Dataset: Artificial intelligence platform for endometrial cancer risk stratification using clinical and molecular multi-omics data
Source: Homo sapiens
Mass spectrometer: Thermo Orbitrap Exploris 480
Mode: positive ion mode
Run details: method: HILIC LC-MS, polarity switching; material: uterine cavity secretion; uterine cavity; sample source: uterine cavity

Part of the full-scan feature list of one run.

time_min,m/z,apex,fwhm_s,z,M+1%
2.62,717.061,4.8e5,9,-,-
2.62,433.367,4.5e5,6,-,-
2.62,92.621,4.0e5,7,-,-
2.63,748.527,3.8e6,11,1,59
2.63,258.280,3.2e6,7,1,20
2.63,614.447,3.2e6,6,1,39
2.63,822.638,1.9e6,9,-,-
2.63,361.274,9.1e5,10,-,-
2.63,88.066,6.1e5,9,-,-
2.63,159.076,4.1e5,17,-,-
2.63,446.053,4.0e5,12,-,-
2.65,274.274,9.5e5,7,-,-
2.65,564.388,8.7e5,11,3,125
2.65,847.545,5.0e5,6,-,-
2.66,797.627,2.8e6,10,1,32
2.66,837.566,1.9e6,7,2,109
2.66,746.511,1.5e6,9,1,46
2.66,715.064,1.3e6,23,-,-
2.66,753.562,1.3e6,13,-,-
2.66,553.059,1.0e6,11,-,-
2.66,338.050,7.5e5,17,-,-
2.67,796.583,4.8e6,7,1,50
2.67,89.843,4.2e6,6,-,-
2.67,828.552,3.8e6,7,1,56
2.67,526.395,3.6e6,12,1,35
2.67,89.731,3.3e6,8,-,-
2.67,90.179,2.9e6,9,-,-
2.67,740.464,2.4e6,12,-,-
2.67,89.955,2.2e6,9,-,-
2.67,848.557,1.3e6,13,-,-
2.67,777.573,1.2e6,25,-,-
2.67,844.526,1.2e6,5,-,-
2.67,554.057,1.1e6,6,-,-
2.67,843.594,9.2e5,12,-,-
2.67,908.651,9.2e5,8,-,-
2.67,200.237,8.6e5,7,-,-
2.67,177.044,7.7e5,4,-,-
2.67,871.073,7.6e5,10,-,-
2.67,92.958,5.0e5,7,-,-
2.68,820.525,2.2e6,10,1,54
2.68,790.536,1.6e6,8,-,-
2.68,85.399,1.1e6,9,-,-
2.68,722.513,9.0e5,6,-,-
2.68,686.505,8.3e5,6,-,-
2.68,781.595,7.4e5,11,-,-
2.69,103.131,1.2e6,34,-,-
2.69,356.186,1.0e6,5,-,-
2.69,100.076,9.2e5,13,-,-
2.70,848.619,9.5e5,5,-,-
2.70,741.467,9.1e5,13,-,-
2.70,125.071,6.2e5,5,-,-
2.71,625.518,1.8e6,7,-,-
2.71,792.550,1.4e6,11,1,68
2.71,846.541,1.1e6,8,-,-
2.71,791.538,9.9e5,7,-,-
2.71,788.520,9.5e5,5,-,-
2.71,795.570,6.9e5,5,-,-
2.71,729.591,6.0e5,9,-,-
2.72,742.574,4.8e6,9,1,44
2.72,766.537,2.7e6,12,1,46
2.72,267.059,2.2e6,8,-,-
2.72,772.621,1.6e6,8,-,-
2.72,132.102,1.2e6,13,-,-
2.72,628.537,1.0e6,11,-,-
2.72,628.500,9.1e5,11,-,-
2.72,125.000,6.5e5,5,-,-
2.72,195.644,6.4e5,9,-,-
2.72,85.511,6.4e5,6,-,-
2.73,84.510,3.2e6,3,-,-
2.73,764.522,2.6e6,9,1,54
2.73,579.064,1.6e6,5,3,74
2.73,798.598,1.3e6,7,1,66
2.73,172.206,1.0e6,5,-,-
2.73,262.104,7.4e5,7,-,-
2.73,86.840,6.8e5,8,-,-
2.74,87.288,4.0e6,7,-,-
2.74,768.552,4.0e6,7,1,45
2.74,87.401,3.9e6,7,-,-
2.74,87.512,1.9e6,7,-,-
2.74,818.592,1.8e6,6,-,-
2.74,778.537,1.6e6,9,-,-
2.74,860.080,1.1e6,8,-,-
2.74,86.729,1.1e6,10,-,-
2.74,623.504,1.1e6,12,-,-
2.74,740.559,7.9e5,7,-,-
2.74,90.291,7.9e5,11,-,-
2.74,496.421,6.6e5,15,-,-
2.74,75.100,6.5e5,8,-,-
2.74,649.519,5.6e5,3,-,-
2.76,754.537,4.5e6,9,1,47
2.76,816.575,3.4e6,13,-,-
2.76,86.097,1.6e6,11,-,-
2.76,716.556,1.5e6,12,-,-
2.76,822.602,1.5e6,5,-,-
2.76,785.493,1.0e6,6,-,-
2.76,771.571,9.2e5,7,-,-
2.76,892.584,8.4e5,6,-,-
2.76,624.507,7.5e5,9,-,-
2.76,754.575,7.2e5,9,-,-
2.76,399.329,6.7e5,7,-,-
2.76,85.084,5.2e5,17,-,-
2.77,245.077,3.9e6,9,-,-
2.77,96.008,1.8e6,7,-,-
2.77,96.922,4.9e5,9,-,-
2.78,859.579,1.9e6,7,-,-
2.78,718.575,1.8e6,5,1,46
2.78,86.060,8.9e5,17,-,-
2.78,779.540,7.3e5,6,-,-
2.79,84.510,4.7e6,3,-,-
2.79,745.593,2.1e6,9,-,-
2.79,770.566,1.9e6,9,-,-
2.79,796.525,1.8e6,7,-,-
2.79,599.503,1.5e6,12,-,-
2.79,598.452,1.0e6,7,-,-
2.79,84.062,1.0e6,7,-,-
2.79,762.503,7.4e5,5,-,-
2.79,319.284,5.9e5,4,-,-
2.80,210.134,4.7e6,11,-,-
2.80,746.568,3.5e6,7,1,51
2.80,740.522,2.7e6,9,1,47
2.80,84.622,2.2e6,8,-,-
2.80,746.605,2.0e6,9,1,54
2.80,784.490,2.0e6,11,-,-
2.80,183.051,1.9e6,10,-,-
2.80,881.591,1.3e6,5,1,52
2.80,129.066,1.1e6,13,-,-
2.80,822.562,1.0e6,13,-,-
2.80,601.517,8.2e5,13,-,-
2.80,232.191,6.8e5,5,-,-
2.80,84.733,6.6e5,7,-,-
2.80,104.107,5.5e5,13,-,-
2.80,189.644,5.0e5,5,-,-
2.80,87.044,4.2e5,9,-,-
2.81,658.474,3.0e6,5,1,27
2.81,790.559,2.0e6,7,1,61
2.81,728.522,8.7e5,8,-,-
2.81,81.507,6.2e5,6,-,-
2.81,163.050,5.3e5,7,-,-
2.81,81.171,4.0e5,5,-,-
2.82,824.578,1.6e6,10,-,-
2.82,81.395,1.6e6,6,-,-
2.82,742.536,1.2e6,13,1,47
2.82,718.537,1.0e6,7,-,-
2.82,188.201,8.3e5,6,-,-
2.82,402.358,7.7e5,3,-,-
2.82,237.135,5.7e5,5,-,-
2.82,633.255,5.6e5,9,-,-
2.82,663.454,5.0e5,6,-,-
2.82,838.509,4.8e5,5,-,-
2.83,704.522,1.6e6,7,1,52
2.83,882.092,9.6e5,5,2,68
2.83,593.740,7.8e5,5,3,87
2.83,819.738,7.7e5,7,-,-
2.83,80.948,5.1e5,8,-,-
2.83,82.053,5.0e5,9,-,-
2.83,176.074,4.7e5,7,-,-
2.83,171.149,4.3e5,7,-,-
2.83,279.232,4.2e5,7,-,-
2.84,123.055,6.0e5,10,-,-
2.85,800.579,2.3e6,11,1,46
2.85,202.217,1.8e6,7,-,-
2.85,129.066,1.4e6,37,-,-
2.85,367.042,7.9e5,12,-,-
2.85,720.552,6.2e5,5,-,-
2.85,797.552,6.1e5,3,-,-
2.85,115.050,5.7e5,7,-,-
2.85,401.262,5.0e5,5,-,-
2.87,570.421,4.6e6,9,1,31
2.87,814.559,4.4e6,8,1,49
2.87,706.538,3.8e6,7,1,47
2.87,798.565,3.4e6,7,1,44
2.87,257.113,2.5e6,8,1,15
2.87,704.578,8.9e5,14,-,-
2.87,825.584,7.5e5,8,-,-
2.87,575.502,4.6e5,5,-,-
2.87,872.544,4.2e5,3,-,-
2.87,450.040,4.1e5,4,-,-
2.88,826.595,1.4e6,11,-,-
2.88,171.059,6.3e5,10,-,-
2.89,872.075,5.9e5,4,-,-
2.89,336.053,5.6e5,6,-,-
2.89,112.051,5.2e5,6,-,-
2.89,709.073,4.7e5,4,-,-
2.89,285.047,3.8e5,5,-,-
2.90,772.548,2.9e6,6,1,48
2.90,640.408,9.1e5,6,-,-
2.90,712.068,9.0e5,17,-,-
2.90,908.741,5.2e5,9,-,-
2.90,857.574,4.4e5,5,-,-
2.90,678.506,3.9e5,3,-,-
2.91,788.544,3.2e6,6,1,44
2.91,642.479,1.5e6,6,-,-
2.91,298.186,1.2e6,16,-,-
2.91,332.208,1.0e6,7,-,-
2.91,608.414,7.7e5,3,-,-
2.91,908.076,7.2e5,3,-,-
2.91,198.149,5.6e5,3,-,-
2.92,119.035,2.5e6,3,-,-
2.92,702.563,1.5e6,15,-,-
2.92,110.035,1.2e6,9,-,-
2.92,394.295,1.0e6,12,-,-
2.92,423.275,7.9e5,7,-,-
2.92,445.288,7.3e5,3,-,-
2.92,161.071,6.6e5,7,-,-
2.92,210.185,4.5e5,5,-,-
2.93,136.048,3.3e6,3,-,-
2.93,827.599,9.1e5,8,-,-
2.94,136.057,3.1e6,12,-,-
2.94,840.575,2.3e6,15,1,65
2.94,714.066,1.3e6,12,-,-
2.94,404.142,1.2e6,7,-,-
2.94,317.189,6.4e5,16,-,-
2.94,555.056,6.0e5,11,-,-
2.95,114.061,3.9e6,9,-,-
2.95,702.500,2.9e6,4,1,34
2.95,713.067,1.5e6,20,-,-
2.95,552.060,1.0e6,14,-,-
2.95,267.876,9.0e5,12,-,-
2.95,181.010,8.3e5,6,-,-
2.95,796.525,7.8e5,5,-,-
2.95,138.053,7.1e5,7,-,-
2.97,842.590,2.9e6,9,-,-
2.97,175.002,2.1e6,4,-,-
2.97,684.435,1.2e6,5,-,-
2.97,903.605,1.1e6,9,2,95
2.97,133.049,9.2e5,7,-,-
2.97,980.081,7.1e5,5,-,-
2.98,250.105,2.5e6,9,-,-
2.98,137.053,2.1e6,6,-,-
2.98,838.558,1.6e6,5,-,-
2.98,828.516,1.6e6,7,-,-
2.98,152.022,1.0e6,6,-,-
2.98,138.068,6.5e5,4,-,-
2.99,114.060,4.2e6,7,-,-
2.99,686.505,2.6e6,5,-,-
2.99,553.059,1.4e6,15,-,-
2.99,711.069,1.2e6,3,-,-
2.99,174.185,1.2e6,3,-,-
2.99,802.592,1.0e6,8,-,-
3.00,137.052,2.9e6,10,-,-
3.00,843.594,1.4e6,8,-,-
3.01,178.072,2.6e6,10,-,-
3.01,73.028,1.1e6,7,-,-
3.02,119.035,4.8e6,9,-,-
3.02,176.074,2.5e6,6,-,-
3.02,363.311,1.9e6,8,-,-
3.02,284.099,1.8e6,7,-,-
3.02,109.051,1.2e6,9,-,-
3.02,309.131,1.1e6,11,-,-
3.02,181.053,1.1e6,7,-,-
3.02,73.029,1.1e6,9,-,-
3.03,817.578,3.6e6,8,-,-
3.03,728.460,2.0e6,7,-,-
3.03,338.050,1.2e6,18,-,-
3.04,333.144,3.5e6,6,-,-
3.04,818.587,3.0e6,7,1,54
3.04,746.526,2.8e6,4,-,-
3.04,127.050,1.4e6,15,-,-
3.06,715.064,1.1e6,3,-,-
3.08,175.999,4.5e6,3,-,-
3.08,317.189,4.2e6,3,-,-
3.08,776.575,4.1e6,8,1,37
3.08,347.160,3.1e6,11,-,-
3.08,180.033,2.9e6,3,-,-
3.08,171.043,2.0e6,5,-,-
3.08,872.546,1.6e6,11,1,71
3.08,139.050,1.5e6,7,-,-
3.08,858.585,1.3e6,18,-,-
3.08,864.625,1.3e6,21,-,-
3.08,675.543,1.2e6,17,1,44
3.08,679.261,1.2e6,20,-,-
3.08,268.145,1.1e6,3,-,-
3.08,513.419,1.0e6,13,-,-
3.08,358.201,9.6e5,32,-,-
3.08,772.550,9.2e5,8,-,-
3.08,787.603,8.5e5,14,-,-
3.08,633.257,7.8e5,7,-,-
3.08,114.075,6.6e5,11,-,-
3.08,174.066,5.1e5,25,-,-
3.09,388.946,4.6e6,3,-,-
3.09,314.179,3.6e6,4,-,-
3.09,210.186,3.1e6,4,-,-
3.09,372.972,2.8e6,6,-,-
3.09,730.532,2.8e6,5,1,37
3.09,229.929,2.7e6,7,-,-
3.09,830.555,2.4e6,8,-,-
3.09,404.920,2.4e6,3,-,-
3.09,820.599,2.3e6,9,-,-
3.09,772.487,2.0e6,5,1,58
3.09,454.389,1.9e6,3,-,-
3.09,472.342,1.7e6,2,-,-
3.09,268.173,1.6e6,9,-,-
3.09,856.569,1.5e6,9,1,65
3.09,286.184,1.5e6,3,-,-
3.09,832.571,1.5e6,19,1,58
3.09,689.524,1.5e6,25,-,-
3.09,908.653,1.3e6,5,-,-
3.09,373.314,1.2e6,16,-,-
3.09,196.064,1.1e6,3,-,-
3.09,464.049,1.1e6,4,-,-
3.09,705.481,1.1e6,3,-,-
3.09,240.233,1.1e6,5,-,-
3.09,854.554,1.1e6,5,-,-
3.09,540.447,1.0e6,15,-,-
3.09,775.565,9.9e5,15,-,-
3.09,285.200,9.3e5,3,-,-
3.09,700.454,8.9e5,3,-,-
3.09,870.547,7.9e5,15,-,-
3.09,530.288,7.0e5,3,-,-
3.09,734.564,6.0e5,11,-,-
3.10,121.040,2.3e6,5,-,-
3.10,130.159,1.6e6,11,-,-
3.10,637.765,1.5e6,4,3,79
3.10,703.467,1.1e6,4,-,-
3.10,698.439,1.0e6,5,-,-
3.10,811.604,9.1e5,14,-,-
3.10,828.517,9.0e5,3,-,-
3.10,280.176,4.8e5,6,-,-
3.11,353.187,2.5e6,4,-,-
3.11,688.455,7.1e5,5,-,-
3.11,658.441,4.0e5,5,-,-
3.12,812.543,1.6e6,9,-,-
3.12,445.288,1.3e6,10,-,-
3.12,369.161,1.2e6,3,-,-
3.12,831.558,1.1e6,9,-,-
3.12,852.535,9.0e5,7,-,-
3.12,689.451,8.8e5,5,-,-
3.12,268.264,8.4e5,5,-,-
3.12,810.527,6.3e5,7,-,-
3.12,137.070,5.7e5,11,-,-
3.12,691.468,5.6e5,10,-,-
3.12,259.116,5.2e5,6,-,-
3.12,377.134,4.5e5,17,-,-
3.13,695.155,3.0e6,7,1,31
3.13,450.358,2.3e6,4,-,-
3.13,677.450,1.8e6,6,1,47
3.13,452.373,1.8e6,4,-,-
3.13,389.023,1.2e6,5,-,-
3.13,672.424,1.1e6,6,1,56
3.13,345.034,1.0e6,5,-,-
3.13,633.423,9.6e5,5,-,-
3.13,277.046,8.8e5,6,-,-
3.13,404.997,8.3e5,5,-,-
3.13,796.520,7.9e5,16,-,-
3.13,503.970,6.7e5,3,-,-
3.13,699.435,5.9e5,3,-,-
3.13,436.775,5.9e5,6,-,-
3.13,676.454,5.7e5,11,-,-
3.13,674.439,5.5e5,5,-,-
3.13,662.438,5.2e5,13,-,-
3.13,487.299,5.0e5,5,-,-
3.13,686.438,4.2e5,7,-,-
3.14,445.084,4.3e6,7,1,19
3.14,367.042,3.9e6,7,1,26
3.14,171.059,2.8e6,7,-,-
3.14,473.116,2.7e6,7,1,23
3.14,197.038,1.8e6,6,-,-
3.14,916.568,1.3e6,19,-,-
3.14,472.022,1.2e6,5,-,-
3.14,707.455,1.1e6,5,-,-
3.14,169.043,9.7e5,8,-,-
3.14,198.022,8.7e5,4,-,-
3.14,723.430,7.4e5,4,-,-
3.14,675.439,5.7e5,6,-,-
3.14,652.538,5.1e5,8,-,-
3.14,230.248,4.9e5,8,-,-
3.14,687.374,4.1e5,4,-,-
3.15,84.081,4.6e6,3,-,-
3.15,649.419,2.0e6,6,-,-
3.15,487.995,1.8e6,5,-,-
3.15,96.922,1.1e6,15,-,-
3.15,295.057,9.9e5,7,-,-
3.15,411.005,8.9e5,3,-,-
3.15,152.022,8.5e5,11,-,-
3.15,662.403,8.2e5,7,-,-
3.15,426.979,7.7e5,5,-,-
3.15,636.387,7.4e5,8,-,-
3.15,321.036,7.2e5,7,-,-
3.15,875.583,7.0e5,15,-,-
3.15,512.467,6.3e5,3,-,-
3.15,509.311,6.2e5,10,-,-
3.15,378.334,6.0e5,12,-,-
3.15,608.388,5.0e5,27,-,-
3.15,446.327,4.7e5,4,-,-
3.15,78.056,3.9e5,3,-,-
3.16,816.513,2.0e6,5,1,39
3.16,774.562,1.8e6,17,-,-
3.16,112.896,1.7e6,11,-,-
3.16,414.358,1.4e6,4,-,-
3.16,828.541,1.2e6,5,-,-
3.16,652.443,1.1e6,5,3,76
3.16,663.435,1.0e6,5,-,-
3.16,646.408,1.0e6,5,-,-
3.16,844.535,1.0e6,8,-,-
3.16,304.300,9.2e5,24,-,-
3.16,804.550,8.0e5,16,1,60
3.16,246.136,7.3e5,17,-,-
3.16,496.357,7.0e5,6,-,-
3.16,667.785,6.4e5,5,-,-
3.16,766.576,5.9e5,15,-,-
